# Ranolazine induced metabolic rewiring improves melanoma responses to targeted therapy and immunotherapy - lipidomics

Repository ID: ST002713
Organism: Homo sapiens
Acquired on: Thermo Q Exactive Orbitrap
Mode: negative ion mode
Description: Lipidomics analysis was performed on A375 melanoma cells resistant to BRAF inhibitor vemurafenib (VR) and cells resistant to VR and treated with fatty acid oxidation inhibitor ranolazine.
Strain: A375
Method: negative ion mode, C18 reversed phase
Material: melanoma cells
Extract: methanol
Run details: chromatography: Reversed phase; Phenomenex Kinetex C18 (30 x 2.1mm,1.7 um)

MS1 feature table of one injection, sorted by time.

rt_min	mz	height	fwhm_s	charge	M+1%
2.86	251.0595	4.1e4	6	-	-
2.86	195.1020	3.9e4	19	-	-
2.86	149.0085	1.1e5	4	-	-
2.86	1177.7209	1.0e5	3	1	57
2.86	706.4668	1.0e5	4	-	-
2.86	958.0130	6.0e4	3	-	-
2.86	417.1554	4.9e4	6	-	-
2.86	539.4681	4.9e4	9	-	-
2.86	405.2131	4.7e4	7	-	-
2.86	756.4823	4.2e4	4	-	-
2.86	417.1772	3.5e4	8	-	-
2.86	218.0059	3.2e4	5	-	-
2.87	495.4421	1.6e5	7	1	35
2.87	869.5196	1.2e5	4	1	59
2.87	879.6355	7.0e4	4	-	-
2.87	317.1242	6.5e4	30	-	-
2.87	831.5037	6.2e4	8	-	-
2.87	615.3606	5.4e4	5	-	-
2.87	463.4157	5.3e4	9	-	-
2.88	755.3476	1.1e5	4	1	45
2.88	994.5906	7.5e4	3	-	-
2.88	509.4571	7.5e4	15	-	-
2.88	1165.7234	5.9e4	4	-	-
2.88	347.1712	5.4e4	36	-	-
2.88	754.4641	4.2e4	3	-	-
2.90	795.5178	1.1e5	7	-	-
2.90	335.2959	7.4e4	3	-	-
2.90	845.5204	5.3e4	5	1	77
2.90	427.1970	5.2e4	5	-	-
2.90	494.2241	3.0e4	4	-	-
2.91	421.3096	1.5e5	3	-	-
2.91	942.4951	6.1e4	3	-	-
2.91	152.0706	3.9e4	5	-	-
2.91	770.5039	3.7e4	8	-	-
2.92	326.3149	4.5e4	5	-	-
2.92	965.5388	1.6e5	3	1	56
2.92	613.5637	1.0e5	3	-	-
2.92	806.5557	6.0e4	10	-	-
2.92	369.2646	4.7e4	7	-	-
2.92	159.1016	3.6e4	5	-	-
2.92	461.2756	3.6e4	7	-	-
2.92	256.2000	3.4e4	3	-	-
2.92	339.1448	3.0e4	3	-	-
2.93	968.5107	9.5e4	3	-	-
2.93	329.2882	9.3e4	13	-	-
2.93	323.2956	7.8e4	3	-	-
2.93	690.9051	6.7e4	2	-	-
2.93	769.5027	5.3e4	8	-	-
2.93	983.4612	4.9e4	6	-	-
2.93	771.9314	4.8e4	3	-	-
2.93	150.0549	3.5e4	3	-	-
2.93	209.1290	3.5e4	4	-	-
2.94	720.9156	7.8e4	6	-	-
2.94	946.0119	6.0e4	2	-	-
2.94	607.4222	3.6e4	5	-	-
2.94	139.0058	2.9e4	3	-	-
2.95	895.5349	9.3e4	4	1	47
2.95	375.2935	8.1e4	15	-	-
2.95	797.5343	5.9e4	7	-	-
2.95	161.9126	4.0e4	12	-	-
2.95	305.1609	3.5e4	6	-	-
2.95	732.5189	6.8e4	3	-	-
2.95	289.1658	3.9e4	6	-	-
2.95	651.5935	3.6e4	5	-	-
2.96	157.0972	4.8e4	12	-	-
2.97	917.5373	1.3e5	3	-	-
2.97	764.5238	5.6e4	4	-	-
2.97	340.3303	5.4e4	6	-	-
2.97	267.1968	3.7e4	6	-	-
2.98	808.5710	1.1e5	4	1	40
2.98	135.8935	9.8e4	5	-	-
2.98	869.5565	7.8e4	3	-	-
2.98	796.5161	7.5e4	7	-	-
2.98	607.5675	7.3e4	23	-	-
2.98	200.8582	6.6e4	11	-	-
2.98	776.4538	6.1e4	3	-	-
2.98	224.0273	5.8e4	5	-	-
2.99	935.4597	1.2e5	3	1	60
2.99	385.2598	5.6e4	14	-	-
2.99	211.1083	5.2e4	10	-	-
2.99	150.0662	5.0e4	4	-	-
2.99	153.1022	4.5e4	7	-	-
2.99	269.1508	4.1e4	8	-	-
2.99	163.0866	3.8e4	4	-	-
3.00	943.5547	1.0e5	5	1	61
3.00	856.5115	9.8e4	7	-	-
3.00	413.2546	4.6e4	9	-	-
3.00	345.1919	4.3e4	9	-	-
3.00	325.2022	3.8e4	9	-	-
3.01	449.2944	1.3e5	12	-	-
3.01	429.2132	1.1e5	45	-	-
3.01	659.4659	1.1e5	6	-	-
3.01	481.4627	8.2e4	12	-	-
3.01	798.5325	7.2e4	11	-	-
3.01	329.1970	5.0e4	5	-	-
3.01	397.2236	4.8e4	4	-	-
3.01	449.2393	3.7e4	3	-	-
3.02	707.4278	1.3e5	3	-	-
3.02	593.5152	1.0e5	11	-	-
3.02	783.3794	9.7e4	3	-	-
3.02	535.4735	8.3e4	14	-	-
3.02	581.5155	7.1e4	15	-	-
3.02	697.4824	6.6e4	4	-	-
3.02	505.4631	6.4e4	9	-	-
3.02	443.2649	5.5e4	4	-	-
3.02	579.4995	5.3e4	5	-	-
3.02	271.1552	5.2e4	40	-	-
3.02	685.4820	5.1e4	6	-	-
3.02	433.2074	5.1e4	19	-	-
3.02	429.2489	5.0e4	20	-	-
3.02	361.1869	4.8e4	26	-	-
3.02	136.0755	4.8e4	15	-	-
3.02	515.2862	3.9e4	3	-	-
3.03	824.5432	1.3e5	10	1	41
3.03	960.5289	1.0e5	4	-	-
3.03	959.5234	9.9e4	12	-	-
3.03	688.4944	9.4e4	4	-	-
3.03	551.5050	8.7e4	10	-	-
3.03	467.4474	6.1e4	10	-	-
3.03	377.2181	4.8e4	6	-	-
3.03	517.2654	4.7e4	24	-	-
3.03	171.0192	4.3e4	164	-	-
3.03	493.4263	4.0e4	6	-	-
3.03	471.2237	3.8e4	11	-	-
3.05	747.9399	9.5e4	4	-	-
3.05	1207.7678	9.5e4	3	-	-
3.05	363.3270	6.8e4	4	-	-
3.05	746.5349	5.5e4	4	-	-
3.05	207.1385	4.4e4	21	-	-
3.05	169.0973	4.3e4	13	-	-
3.05	760.9467	1.2e5	3	-	-
3.05	239.0923	4.8e4	29	-	-
3.07	1082.6840	1.4e5	3	1	56
3.07	459.3692	5.9e4	3	-	-
3.07	451.3796	4.9e4	7	-	-
3.07	427.2335	4.1e4	8	-	-
3.08	722.5349	1.1e5	3	-	-
3.08	635.5623	1.1e5	19	-	-
3.08	792.5563	1.1e5	3	-	-
3.08	1450.8789	9.6e4	3	1	111
3.08	660.4623	6.5e4	4	-	-
3.08	756.5624	6.4e4	3	-	-
3.08	461.2758	6.1e4	9	-	-
3.08	714.5105	5.0e4	4	-	-
3.08	519.2808	4.1e4	5	-	-
3.09	851.5618	1.6e5	14	-	-
3.09	325.0785	1.5e5	15	-	-
3.09	686.4768	1.3e5	8	-	-
3.09	888.4771	1.1e5	3	-	-
3.09	283.1917	8.8e4	37	-	-
3.09	215.1648	5.0e4	33	-	-
3.09	385.2962	4.9e4	5	-	-
3.09	679.5885	4.7e4	9	-	-
3.09	491.2864	4.3e4	7	-	-
3.10	325.2386	6.4e4	29	-	-
3.10	269.1508	5.0e4	4	-	-
3.11	860.6099	9.8e4	3	-	-
3.11	241.1443	7.5e4	51	-	-
3.11	226.1445	6.7e4	20	-	-
3.11	213.1128	6.0e4	12	-	-
3.11	159.9778	4.6e4	4	-	-
3.12	740.5001	1.2e5	3	-	-
3.12	921.6352	8.5e4	3	-	-
3.12	800.4641	7.3e4	4	-	-
3.14	299.1868	1.0e5	134	-	-
3.14	355.2491	5.3e4	4	-	-
3.15	1496.0790	1.5e5	6	-	-
3.15	501.2709	7.2e4	16	-	-
3.15	367.2853	6.8e4	24	-	-
3.15	361.2235	6.0e4	16	-	-
3.15	397.2235	5.5e4	5	-	-
3.15	255.1602	5.1e4	4	-	-
3.16	764.6012	1.4e5	6	-	-
3.16	701.5147	1.2e5	6	-	-
3.16	375.2023	9.1e4	35	-	-
3.16	419.2291	8.5e4	43	-	-
3.16	343.2127	7.4e4	19	-	-
3.16	325.2023	6.0e4	4	-	-
3.16	373.2234	5.8e4	33	-	-
3.16	401.2546	5.6e4	15	-	-
3.18	521.4940	1.3e5	14	-	-
3.18	415.2345	1.2e5	113	-	-
3.18	360.2392	1.1e5	15	-	-
3.18	327.2543	1.1e5	45	-	-
3.18	467.3744	1.1e5	16	-	-
3.18	593.5519	1.1e5	5	-	-
3.18	547.5099	1.1e5	5	-	-
3.18	721.6715	1.0e5	12	-	-
3.18	371.1711	1.0e5	17	-	-
3.18	371.2077	1.0e5	44	-	-
3.18	795.5395	1.0e5	4	-	-
3.18	401.2183	9.7e4	42	-	-
3.18	565.5202	9.7e4	16	-	-
3.18	577.5206	9.6e4	10	-	-
3.18	679.6242	9.6e4	17	-	-
3.18	539.3258	9.4e4	10	-	-
3.18	343.1764	9.2e4	43	-	-
3.18	459.2244	8.9e4	8	-	-
3.18	755.9551	8.6e4	4	-	-
3.18	623.5622	8.5e4	9	-	-
